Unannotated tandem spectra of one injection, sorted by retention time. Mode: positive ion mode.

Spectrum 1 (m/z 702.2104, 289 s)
60-100%:
702.211; 371.101; 355.070
25-60%:
644.294; 643.295; 445.119; 429.090; 341.019
5-25%:
667.183; 297.081; 281.052; 266.998; 223.064
0-5%:
519.140

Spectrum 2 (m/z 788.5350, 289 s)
60-100%:
337.276
25-60%:
603.537; 184.073
5-25%:
788.535; 771.530; 771.493; 770.636; 753.511; 753.486; 735.494; 594.448; 363.298; 339.294; 335.258

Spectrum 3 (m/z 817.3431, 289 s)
60-100%:
817.349; 195.036
5-25%:
196.040; 116.969
0-5%:
644.302; 197.041

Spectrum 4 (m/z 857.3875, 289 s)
60-100%:
237.084
25-60%:
857.384; 672.504
5-25%:
671.506; 195.036

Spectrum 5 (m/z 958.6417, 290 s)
60-100%:
621.312
25-60%:
958.640
5-25%:
565.250; 509.187

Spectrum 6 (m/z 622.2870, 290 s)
60-100%:
566.252; 510.190
25-60%:
509.187; 454.127
5-25%:
565.248; 453.123; 336.181; 335.178; 280.118; 279.115; 272.210; 271.206; 224.056; 223.053

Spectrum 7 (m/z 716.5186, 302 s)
60-100%:
467.372; 383.243
25-60%:
681.529
5-25%:
716.512; 698.552; 601.516
0-5%:
639.512

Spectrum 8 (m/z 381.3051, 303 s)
60-100%:
381.302
25-60%:
245.228
5-25%:
260.964; 195.033; 133.100
0-5%:
347.335; 320.996; 303.968; 161.129; 116.969

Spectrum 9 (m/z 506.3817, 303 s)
60-100%:
506.380
25-60%:
88.078
5-25%:
471.393; 397.360; 312.330

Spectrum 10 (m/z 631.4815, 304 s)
60-100%:
631.482
5-25%:
573.433; 555.420; 443.368; 59.062
0-5%:
572.385; 366.334; 253.093

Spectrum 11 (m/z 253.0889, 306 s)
60-100%:
195.037; 116.968
25-60%:
59.063
5-25%:
253.091; 134.978

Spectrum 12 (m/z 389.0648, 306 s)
60-100%:
195.037
25-60%:
116.969
5-25%:
389.067; 371.055

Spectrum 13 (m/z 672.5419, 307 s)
60-100%:
672.550; 443.365
25-60%:
573.432; 555.420
5-25%:
655.453; 521.371; 503.358; 432.312; 366.338; 149.075
0-5%:
655.427; 414.296; 353.252; 335.240

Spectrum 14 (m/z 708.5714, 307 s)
60-100%:
708.578
5-25%:
621.315; 546.523; 528.515; 262.252
0-5%:
610.476; 609.490; 530.517; 280.267; 264.270; 250.259; 227.201; 184.076; 88.078

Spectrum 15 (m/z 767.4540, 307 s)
60-100%:
767.455; 555.422; 443.370; 195.037
25-60%:
573.427; 366.338
5-25%:
707.445; 626.555; 624.494; 608.576; 391.281; 331.279; 314.275; 116.968

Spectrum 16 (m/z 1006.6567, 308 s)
60-100%:
1006.662
5-25%:
944.472; 915.547; 821.460; 765.411; 709.321; 653.247; 599.333
0-5%:
946.450; 765.381; 708.574; 653.271; 487.199; 259.169

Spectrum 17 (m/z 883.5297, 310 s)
60-100%:
883.527
25-60%:
623.500
5-25%:
698.523; 599.507; 313.275
0-5%:
697.506; 641.490; 622.506; 283.018

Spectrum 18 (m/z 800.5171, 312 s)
60-100%:
720.560; 523.474
25-60%:
541.481; 313.275; 285.242
5-25%:
783.561; 782.541; 703.598; 606.433; 541.534
0-5%:
782.648

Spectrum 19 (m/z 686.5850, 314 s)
60-100%:
262.049
25-60%:
686.577
5-25%:
675.549; 587.238; 545.460; 545.445; 492.417; 469.389; 302.323; 244.036; 195.036; 184.075; 59.065
0-5%:
571.461

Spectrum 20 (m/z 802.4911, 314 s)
60-100%:
608.465
5-25%:
184.074
0-5%:
590.455

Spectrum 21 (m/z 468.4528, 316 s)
60-100%:
468.451; 59.063
5-25%:
451.350; 450.426; 381.312
0-5%:
415.416

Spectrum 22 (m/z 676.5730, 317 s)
60-100%:
184.074
5-25%:
185.077

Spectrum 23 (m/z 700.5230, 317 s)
60-100%:
700.532; 280.264
5-25%:
641.453; 306.285; 282.280; 184.075
0-5%:
574.494; 308.292

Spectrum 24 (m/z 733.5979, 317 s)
60-100%:
675.541; 184.073
5-25%:
634.456
0-5%:
185.076

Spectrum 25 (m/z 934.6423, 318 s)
60-100%:
934.636
25-60%:
749.424; 731.414; 693.362; 637.300; 527.300
5-25%:
805.488; 675.352; 639.424; 619.290; 581.237; 563.228; 471.238; 415.176

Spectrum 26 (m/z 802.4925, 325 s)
60-100%:
608.464
25-60%:
802.499
5-25%:
184.073
0-5%:
590.453

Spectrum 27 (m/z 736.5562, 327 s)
60-100%:
678.504
25-60%:
736.549
5-25%:
595.472; 184.073

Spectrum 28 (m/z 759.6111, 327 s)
60-100%:
701.557
25-60%:
184.073

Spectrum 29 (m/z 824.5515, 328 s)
60-100%:
824.547; 726.585
25-60%:
639.522; 630.446; 625.516
5-25%:
806.660; 744.592; 737.445; 571.386; 564.531; 546.528; 455.188
0-5%:
806.519; 184.073

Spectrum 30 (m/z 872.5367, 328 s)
60-100%:
678.506
25-60%:
872.532
5-25%:
184.074

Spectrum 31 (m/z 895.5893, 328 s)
60-100%:
701.559
5-25%:
184.074

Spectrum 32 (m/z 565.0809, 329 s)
60-100%:
371.053
5-25%:
565.080; 353.041; 329.011; 268.950; 195.036
0-5%:
310.991; 116.969

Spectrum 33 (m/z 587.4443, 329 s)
60-100%:
569.436; 457.381
5-25%:
587.438; 380.351; 195.037; 149.075

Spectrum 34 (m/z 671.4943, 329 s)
60-100%:
654.443
5-25%:
120.089; 119.086

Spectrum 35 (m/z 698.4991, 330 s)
60-100%:
698.500
25-60%:
653.438
5-25%:
696.296; 519.367; 385.308; 119.087
0-5%:
663.487; 639.445

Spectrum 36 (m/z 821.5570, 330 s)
60-100%:
561.522
5-25%:
184.072
0-5%:
803.616; 723.586; 59.063

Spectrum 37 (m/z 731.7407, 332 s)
60-100%:
713.601; 655.535; 184.073
25-60%:
366.373; 308.295; 265.271; 264.270
5-25%:
714.544; 696.530; 673.544; 549.542; 493.484; 294.281; 59.063

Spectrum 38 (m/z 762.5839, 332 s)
60-100%:
704.521
25-60%:
762.577
5-25%:
745.552; 577.513; 309.298; 308.295; 184.073

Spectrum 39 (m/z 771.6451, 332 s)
60-100%:
654.527
25-60%:
753.605; 672.549; 492.477
5-25%:
736.571; 591.545; 573.540; 510.494; 474.463; 264.269; 263.254; 262.252; 184.077

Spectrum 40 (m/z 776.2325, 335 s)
60-100%:
776.230
25-60%:
591.525; 371.101; 355.070
5-25%:
741.188; 590.522; 503.106; 445.120; 429.088; 341.017; 297.081; 281.051; 267.000; 184.073

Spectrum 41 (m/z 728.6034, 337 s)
60-100%:
184.073
25-60%:
710.590
5-25%:
599.503; 548.539; 530.526; 264.269

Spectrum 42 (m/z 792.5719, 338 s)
60-100%:
792.566; 339.289
25-60%:
775.541; 649.520
5-25%:
757.535; 734.555; 607.558; 603.525; 341.308; 337.275; 184.074
0-5%:
739.528

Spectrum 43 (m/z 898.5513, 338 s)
60-100%:
704.521
25-60%:
898.549
5-25%:
184.073

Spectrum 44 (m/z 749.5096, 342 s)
60-100%:
749.509; 623.501
25-60%:
552.502; 313.273; 184.073
5-25%:
732.560; 577.522; 570.506; 564.517; 564.493; 563.495; 314.276; 308.292; 296.295

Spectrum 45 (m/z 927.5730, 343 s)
60-100%:
733.547
25-60%:
927.584; 627.540
5-25%:
910.672; 869.523; 830.700; 830.663; 812.630; 732.540; 731.531; 668.643; 652.531; 651.530; 253.088

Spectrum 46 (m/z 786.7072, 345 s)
60-100%:
601.518
5-25%:
385.346; 367.336

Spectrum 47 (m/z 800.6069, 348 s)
60-100%:
800.611
25-60%:
603.531
5-25%:
782.655; 620.592; 615.533; 575.509; 352.283; 339.292
0-5%:
782.633; 575.482; 265.255; 247.244; 184.074; 100.115

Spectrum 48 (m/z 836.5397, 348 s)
60-100%:
651.533
25-60%:
836.538
5-25%:
695.503

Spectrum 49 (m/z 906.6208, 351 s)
60-100%:
629.539
25-60%:
628.538; 627.534
5-25%:
889.570
0-5%:
342.309

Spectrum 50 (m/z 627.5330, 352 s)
60-100%:
627.532; 497.413
25-60%:
609.465
5-25%:
420.383; 341.305
0-5%:
378.373; 149.075

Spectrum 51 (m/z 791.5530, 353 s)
60-100%:
791.552; 606.544
25-60%:
605.540; 604.537

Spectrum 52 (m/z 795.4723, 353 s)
60-100%:
652.536
25-60%:
778.563; 471.398; 358.311; 195.036
5-25%:
651.538; 606.542; 601.461; 583.451; 394.369
0-5%:
604.532; 354.283; 184.074

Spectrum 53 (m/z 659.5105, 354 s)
60-100%:
659.516
5-25%:
601.462; 583.450; 471.398; 59.063
0-5%:
394.371; 386.272

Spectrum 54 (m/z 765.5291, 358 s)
60-100%:
765.538
25-60%:
624.504
5-25%:
707.542; 580.529; 184.073
0-5%:
748.575; 722.014; 707.583; 623.501; 604.542; 603.531; 579.524; 578.529; 185.077

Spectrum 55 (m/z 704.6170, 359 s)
60-100%:
184.074
25-60%:
185.077
5-25%:
702.320; 686.567; 125.000

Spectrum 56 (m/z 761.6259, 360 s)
60-100%:
703.575
25-60%:
184.074

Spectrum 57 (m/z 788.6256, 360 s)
60-100%:
603.533
5-25%:
647.503

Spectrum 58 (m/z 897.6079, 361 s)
60-100%:
703.574
5-25%:
897.599; 184.074

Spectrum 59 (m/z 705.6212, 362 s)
60-100%:
184.074
25-60%:
185.077
5-25%:
687.569; 186.078

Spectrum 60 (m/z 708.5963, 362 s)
60-100%:
184.074
25-60%:
185.077
5-25%:
186.079
0-5%:
706.277

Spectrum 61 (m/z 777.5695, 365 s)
60-100%:
592.537
5-25%:
591.535

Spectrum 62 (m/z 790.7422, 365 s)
60-100%:
369.352
25-60%:
605.541; 404.389
5-25%:
604.538; 603.533

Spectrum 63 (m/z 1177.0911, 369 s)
60-100%:
404.388; 369.351
25-60%:
790.739
0-5%:
386.377

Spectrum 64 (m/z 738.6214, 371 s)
60-100%:
738.618
25-60%:
597.488
5-25%:
558.560; 264.269; 184.074
0-5%:
623.502; 576.572; 560.575; 520.515; 313.274; 282.279; 252.270

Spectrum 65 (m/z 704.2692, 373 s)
60-100%:
184.073
5-25%:
578.522; 282.279; 185.077

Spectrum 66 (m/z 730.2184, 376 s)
60-100%:
184.074
5-25%:
308.296; 185.078

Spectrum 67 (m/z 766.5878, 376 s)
60-100%:
625.511
25-60%:
184.075
5-25%:
708.542; 624.508; 623.505; 581.540; 580.533

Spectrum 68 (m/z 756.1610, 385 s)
60-100%:
184.074
5-25%:
754.522; 738.570; 735.577; 733.566; 732.568; 732.534; 572.493; 185.074
0-5%:
721.481; 146.983

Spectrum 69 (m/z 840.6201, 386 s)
60-100%:
782.569; 699.534; 655.566
5-25%:
184.074

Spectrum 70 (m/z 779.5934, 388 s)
60-100%:
779.584; 721.558
25-60%:
759.569; 758.569; 184.073
5-25%:
732.551; 606.553; 185.079
0-5%:
733.555; 720.549; 638.530; 624.503; 604.537; 594.553

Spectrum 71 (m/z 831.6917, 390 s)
60-100%:
831.691
25-60%:
184.072
5-25%:
772.495; 732.552; 648.502
0-5%:
813.673; 796.635; 669.655; 632.565

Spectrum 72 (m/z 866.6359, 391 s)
60-100%:
808.585; 681.580
5-25%:
184.072

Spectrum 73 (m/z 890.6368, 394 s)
60-100%:
890.632; 648.628
25-60%:
810.681; 705.577; 630.617
5-25%:
872.646; 832.584; 705.636; 687.630; 548.540

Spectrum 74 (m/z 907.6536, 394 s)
60-100%:
809.670
25-60%:
890.633; 810.681; 648.627
5-25%:
889.612; 827.679; 823.566; 808.587; 647.616; 630.619; 629.604; 604.536; 603.534
0-5%:
628.603

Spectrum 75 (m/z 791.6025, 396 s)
60-100%:
606.552
5-25%:
605.550
0-5%:
650.520

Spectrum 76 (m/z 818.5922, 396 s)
60-100%:
818.583
25-60%:
760.577; 633.571
5-25%:
677.539; 632.575; 631.563; 184.073
0-5%:
783.656; 759.572; 676.542; 656.617; 638.610; 185.077

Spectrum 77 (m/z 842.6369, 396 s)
60-100%:
784.583; 657.581
5-25%:
184.074

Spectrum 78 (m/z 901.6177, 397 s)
60-100%:
641.588
25-60%:
707.540
5-25%:
884.624; 804.656; 786.670; 784.687; 784.653; 784.593; 784.570; 758.562; 706.533; 657.576; 622.605; 184.075

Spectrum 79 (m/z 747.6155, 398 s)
60-100%:
184.073
25-60%:
550.491
5-25%:
745.173; 729.596; 568.502; 567.524; 549.484; 314.277; 313.274; 312.262; 311.258; 185.076

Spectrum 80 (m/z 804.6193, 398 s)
60-100%:
746.568; 619.565
5-25%:
605.548; 184.073

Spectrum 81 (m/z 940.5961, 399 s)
60-100%:
746.568
25-60%:
940.596; 808.666
5-25%:
906.634; 826.678; 646.616; 184.073
0-5%:
628.602

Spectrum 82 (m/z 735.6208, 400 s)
60-100%:
184.073
25-60%:
185.076
0-5%:
733.214

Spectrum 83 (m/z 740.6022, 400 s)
60-100%:
722.589
25-60%:
599.503; 560.537; 262.253
5-25%:
681.480; 578.543; 542.529; 535.504; 313.275; 280.262; 184.073

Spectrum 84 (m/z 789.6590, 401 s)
60-100%:
731.603
25-60%:
604.536; 184.072

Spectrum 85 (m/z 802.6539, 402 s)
60-100%:
802.649
25-60%:
744.586; 640.619
5-25%:
622.610; 604.598; 184.072
0-5%:
785.663; 784.662; 784.604; 767.664; 726.574; 622.536; 617.543; 59.062

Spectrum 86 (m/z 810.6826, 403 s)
60-100%:
792.669; 184.074
25-60%:
630.617
5-25%:
648.627; 612.606; 264.269

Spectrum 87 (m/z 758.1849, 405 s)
60-100%:
184.074
5-25%:
737.579; 736.576; 735.572; 734.572; 185.077

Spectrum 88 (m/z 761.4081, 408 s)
60-100%:
184.074
25-60%:
185.076
5-25%:
759.152; 184.963; 125.001
0-5%:
497.342; 184.851; 86.098

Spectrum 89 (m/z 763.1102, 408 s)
60-100%:
184.074
25-60%:
185.077
5-25%:
186.078; 125.001

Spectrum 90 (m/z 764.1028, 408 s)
60-100%:
184.074
25-60%:
186.078; 185.077
0-5%:
187.081; 125.000

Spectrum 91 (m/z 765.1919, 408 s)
60-100%:
184.073
25-60%:
186.078; 185.077
5-25%:
187.080; 125.000
0-5%:
762.128; 761.570; 751.562; 188.080

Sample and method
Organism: Mus musculus
Study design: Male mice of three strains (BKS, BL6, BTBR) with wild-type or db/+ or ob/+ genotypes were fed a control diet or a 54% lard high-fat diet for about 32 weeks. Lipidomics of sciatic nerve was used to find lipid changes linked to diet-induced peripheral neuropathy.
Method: QTOF positive mode
Genotype: wild type
Strain: BKS (C57BLKS/J)
Time: 36 weeks of age
Treatment: control diet
Material: sciatic nerve
Study: Metabolomics Workbench ST000780 - GNPS - High fat diet and sciatic nerves functions
Tags: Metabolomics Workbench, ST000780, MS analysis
